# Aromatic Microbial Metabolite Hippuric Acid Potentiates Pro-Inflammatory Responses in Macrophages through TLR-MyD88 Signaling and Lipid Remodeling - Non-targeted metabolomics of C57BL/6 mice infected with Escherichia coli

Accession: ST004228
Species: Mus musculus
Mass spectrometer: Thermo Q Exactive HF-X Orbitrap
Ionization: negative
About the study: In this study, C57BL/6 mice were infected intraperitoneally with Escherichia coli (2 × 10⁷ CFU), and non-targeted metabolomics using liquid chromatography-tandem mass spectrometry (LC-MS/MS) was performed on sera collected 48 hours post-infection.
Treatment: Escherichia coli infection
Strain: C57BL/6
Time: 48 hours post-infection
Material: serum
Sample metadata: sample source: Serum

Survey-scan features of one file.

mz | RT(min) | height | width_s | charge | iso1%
261.0382 | 8.87 | 6.5e5 | 18 | - | -
654.3415 | 8.87 | 2.4e5 | 7 | - | -
299.0878 | 8.87 | 2.1e5 | 7 | - | -
283.0301 | 8.89 | 2.3e6 | 11 | 1 | 6
76.9701 | 8.89 | 1.0e6 | 8 | - | -
463.0939 | 8.89 | 5.0e5 | 11 | - | -
282.0336 | 8.89 | 4.8e5 | 11 | - | -
212.0654 | 8.89 | 3.4e5 | 12 | - | -
436.1656 | 8.89 | 2.4e5 | 7 | - | -
361.0076 | 8.91 | 3.7e6 | 8 | 1 | 7
360.0112 | 8.91 | 8.1e5 | 8 | - | -
288.0761 | 8.91 | 8.0e5 | 7 | - | -
397.0799 | 8.91 | 6.0e5 | 9 | 1 | 12
187.0613 | 8.91 | 4.6e5 | 9 | - | -
152.0442 | 8.91 | 2.2e5 | 12 | - | -
259.0573 | 8.91 | 2.2e5 | 12 | - | -
379.0693 | 8.92 | 7.4e5 | 10 | 1 | 16
108.0125 | 8.92 | 6.9e5 | 8 | - | -
295.0607 | 8.92 | 3.5e5 | 10 | - | -
172.9579 | 8.94 | 5.0e5 | 11 | - | -
438.9849 | 8.94 | 3.2e5 | 9 | - | -
86.0010 | 8.94 | 2.3e5 | 26 | - | -
341.1092 | 8.94 | 2.1e5 | 11 | - | -
209.0304 | 8.96 | 2.4e6 | 16 | 1 | 6
111.0088 | 8.96 | 1.2e6 | 20 | - | -
99.0452 | 8.96 | 1.2e6 | 6 | - | -
194.9060 | 8.96 | 1.0e6 | 7 | - | -
265.0195 | 8.96 | 3.3e5 | 11 | - | -
165.0193 | 8.96 | 3.0e5 | 158 | - | -
272.8836 | 8.96 | 2.5e5 | 4 | - | -
325.1255 | 8.98 | 3.4e6 | 9 | 1 | 13
710.8181 | 8.98 | 3.3e6 | 11 | 2 | 75
166.0180 | 8.98 | 1.6e6 | 9 | - | -
390.9817 | 8.98 | 4.0e5 | 7 | - | -
354.9049 | 8.98 | 2.5e5 | 12 | - | -
239.0651 | 8.98 | 2.2e5 | 4 | - | -
93.0346 | 9.00 | 3.3e6 | 8 | - | -
84.0091 | 9.00 | 2.9e6 | 20 | - | -
138.0197 | 9.00 | 2.5e6 | 8 | - | -
174.9567 | 9.00 | 2.0e6 | 9 | - | -
